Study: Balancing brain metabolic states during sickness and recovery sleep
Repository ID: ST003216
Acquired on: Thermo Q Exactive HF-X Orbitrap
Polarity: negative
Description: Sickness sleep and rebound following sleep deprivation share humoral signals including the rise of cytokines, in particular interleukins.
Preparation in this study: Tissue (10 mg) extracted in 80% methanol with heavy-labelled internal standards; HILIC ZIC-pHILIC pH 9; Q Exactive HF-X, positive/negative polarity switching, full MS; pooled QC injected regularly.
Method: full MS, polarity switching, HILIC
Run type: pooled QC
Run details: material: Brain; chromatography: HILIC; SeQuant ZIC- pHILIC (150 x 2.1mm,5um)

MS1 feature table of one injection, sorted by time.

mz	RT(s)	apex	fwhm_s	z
207.0145	587	8.0e5	13	-
230.1145	587	4.8e5	9	-
637.0583	587	4.4e5	8	-
280.1036	587	4.1e5	9	1
115.0763	588	4.8e6	17	-
138.0195	588	3.9e6	21	-
129.0919	588	2.4e6	11	-
239.0342	588	1.6e6	9	1
212.5073	588	9.3e5	5	2
173.0161	588	8.1e5	3	2
135.0298	590	4.8e6	6	-
121.0294	590	4.4e6	15	-
134.0471	590	3.2e6	17	1
229.0117	590	1.8e6	5	-
101.0243	590	1.5e6	8	-
503.9994	590	1.3e6	7	1
853.0526	590	8.2e5	6	1
448.0038	590	7.5e5	7	-
290.9675	590	5.5e5	8	-
170.9969	590	3.6e5	33	-
601.9863	590	3.5e5	8	-
91.0220	591	4.9e6	18	-
93.0345	591	4.2e6	8	-
87.0451	591	3.2e6	28	-
346.0556	591	3.0e6	8	1
145.0141	591	2.7e6	5	1
774.0700	591	7.5e5	7	1
106.5066	591	5.5e5	9	-
106.5078	591	4.3e5	9	-
240.0182	591	3.4e5	8	-
157.1232	592	3.9e6	10	-
143.1075	592	3.1e6	4	-
173.0161	592	2.1e6	7	-
80.9746	592	1.5e6	9	-
589.0231	592	4.0e5	4	-
695.0873	592	3.5e5	6	-
348.0367	592	3.2e5	8	-
145.0141	593	4.2e6	4	1
219.1753	593	3.4e6	43	-
101.0243	593	1.9e6	7	1
84.0090	593	1.7e6	34	-
488.0587	593	1.1e6	6	-
303.0126	593	5.7e5	6	-
217.9889	593	5.1e5	7	-
103.9988	593	3.8e5	40	-
281.0307	594	5.0e6	4	1
135.0298	594	4.3e6	7	1
93.0345	594	4.3e6	11	-
101.0607	594	4.2e6	18	1
229.0117	594	3.6e6	16	1
297.9552	594	5.2e5	4	-
340.9974	594	4.4e5	5	-
445.0165	595	1.6e6	4	-
259.9705	595	5.7e5	4	-
76.9700	595	5.2e5	61	-
379.0076	595	3.5e5	4	-
96.9615	596	8.5e5	4	-
219.9779	596	7.3e5	8	-
178.9514	596	4.0e5	7	-
140.0244	596	3.8e5	9	-
158.9251	597	1.6e6	3	-
335.9654	597	1.1e6	8	-
140.0149	597	5.5e5	8	-
672.9387	597	4.9e5	6	-
161.0453	599	1.1e6	4	-
457.8881	599	6.4e5	12	-
770.9159	599	3.5e5	4	-
433.9422	600	7.0e5	9	-
629.8965	600	4.8e5	10	-
194.9668	600	4.0e5	7	-
727.8739	600	3.3e5	10	-
316.8687	601	1.1e6	11	-
531.9192	601	8.5e5	9	-
161.0454	602	4.7e6	4	-
322.0443	602	4.4e6	9	1
158.9252	602	3.9e6	10	-
156.9459	602	2.9e6	9	-
488.8770	602	1.3e6	10	-
333.0590	602	1.1e6	11	1
80.9632	602	6.3e5	10	-
586.8539	602	4.9e5	8	-
298.8582	602	4.3e5	12	-
87.0087	603	1.8e6	7	-
125.0242	603	1.3e6	9	-
610.7998	603	1.1e6	11	-
420.0213	603	1.0e6	7	-
141.0192	603	6.3e5	10	-
99.0086	603	5.4e5	10	-
202.9322	603	4.3e5	9	-
397.8893	603	3.7e5	9	-
277.0327	604	3.9e6	9	-
194.9410	604	1.1e6	11	-
194.9422	604	1.1e6	6	-
398.8858	604	1.0e6	10	-
179.0514	604	8.4e5	8	-
326.9885	604	8.1e5	13	-
179.0523	604	6.7e5	7	-
512.8226	605	4.2e6	11	-
156.9459	605	3.9e6	23	-
143.1075	605	3.1e6	10	-
179.0756	605	7.1e5	8	-
194.9256	605	5.9e5	6	-
162.0488	605	3.8e5	9	-
496.8629	605	3.3e5	9	-
176.9553	605	3.2e5	11	-
101.0606	608	3.8e6	12	-
334.8794	608	2.4e6	15	-
216.9282	608	1.7e6	13	-
272.9334	608	1.5e6	16	-
133.0008	608	8.1e5	4	-
370.9102	608	7.3e5	10	-
412.8820	608	7.0e5	13	-
285.0186	608	5.7e5	7	-
135.0450	608	3.2e5	30	-
157.0868	608	3.2e5	86	-
138.0194	609	3.5e6	7	-
89.0243	609	3.2e6	6	1
129.0920	609	2.4e6	9	-
314.9051	609	1.3e6	15	-
93.0012	609	8.5e5	39	-
394.8557	609	5.4e5	26	-
321.0633	609	4.7e5	6	-
435.1188	609	4.0e5	8	-
346.9862	609	3.9e5	17	-
454.9761	609	3.8e5	8	-
356.9991	610	2.3e6	9	1
238.9768	610	1.5e6	8	-
71.0137	610	8.1e5	6	-
447.8176	610	4.6e5	12	-
261.0378	610	3.8e5	7	-
72.9930	610	3.2e5	7	-
275.0215	611	4.2e6	7	1
230.9909	611	2.1e6	10	1
274.0250	611	9.6e5	8	-
290.9812	611	4.2e5	7	-
560.1403	612	1.1e6	9	1
237.9804	612	4.0e5	8	-
308.9919	612	4.0e5	6	-
355.9977	612	3.4e5	16	-
112.0515	613	2.3e6	11	1
116.0069	613	8.8e5	10	1
132.5684	613	3.7e5	9	-
138.0195	614	3.7e6	34	-
87.0450	614	3.2e6	31	-
71.0138	614	9.0e5	8	-
231.1348	614	8.4e5	8	-
72.9930	614	4.0e5	6	-
133.4620	614	3.4e5	9	-
115.0763	615	4.7e6	23	-
157.1232	615	4.1e6	30	-
143.1076	615	3.2e6	27	-
129.0920	615	2.6e6	28	-
133.0272	615	1.3e6	6	-
174.9468	615	1.0e6	25	-
101.0607	617	4.0e6	26	-
266.0880	617	3.7e5	9	-
121.0294	618	3.9e6	7	-
221.0600	618	1.4e6	9	1
207.0145	618	8.7e5	6	-
196.8947	619	3.7e6	11	-
124.0072	619	1.1e6	5	-
189.0515	619	5.3e5	9	-
197.8948	619	4.2e5	29	-
178.8841	619	3.9e5	16	-
172.9577	619	3.1e5	5	-
168.9906	620	8.7e5	9	-
308.0573	620	6.9e5	36	1
289.0329	621	3.2e6	8	1
216.9283	621	1.3e6	11	-
387.0097	621	4.7e5	9	-
93.0345	622	4.3e6	42	-
254.9131	622	2.5e6	17	-
174.9469	622	1.6e6	7	-
207.0145	622	1.5e6	7	1
236.9026	622	9.4e5	28	-
535.0371	622	5.8e5	10	1
319.0433	623	2.1e6	9	1
205.0352	623	1.1e6	8	1
314.8800	623	4.7e5	24	-
124.0072	624	5.2e5	5	-
152.9861	624	4.3e5	10	-
219.1752	626	3.1e6	8	-
216.9282	626	8.8e5	7	-
121.0293	627	3.8e6	9	-
282.0200	627	1.1e6	9	-
587.0298	627	3.3e5	7	-
115.0763	628	4.7e6	11	-
179.0559	628	2.3e6	15	-
166.9935	628	1.2e6	38	-
289.1152	628	5.4e5	7	1
170.9968	628	3.6e5	31	-
91.0220	629	4.7e6	34	-
112.0515	629	2.5e6	8	-
241.0117	629	6.9e5	8	-
73.0294	630	2.2e6	24	-
180.5215	630	1.0e6	5	-
85.0294	630	6.9e5	6	-
429.0873	632	2.8e6	9	1
426.0220	632	7.9e5	9	1
425.0804	632	6.5e5	9	-
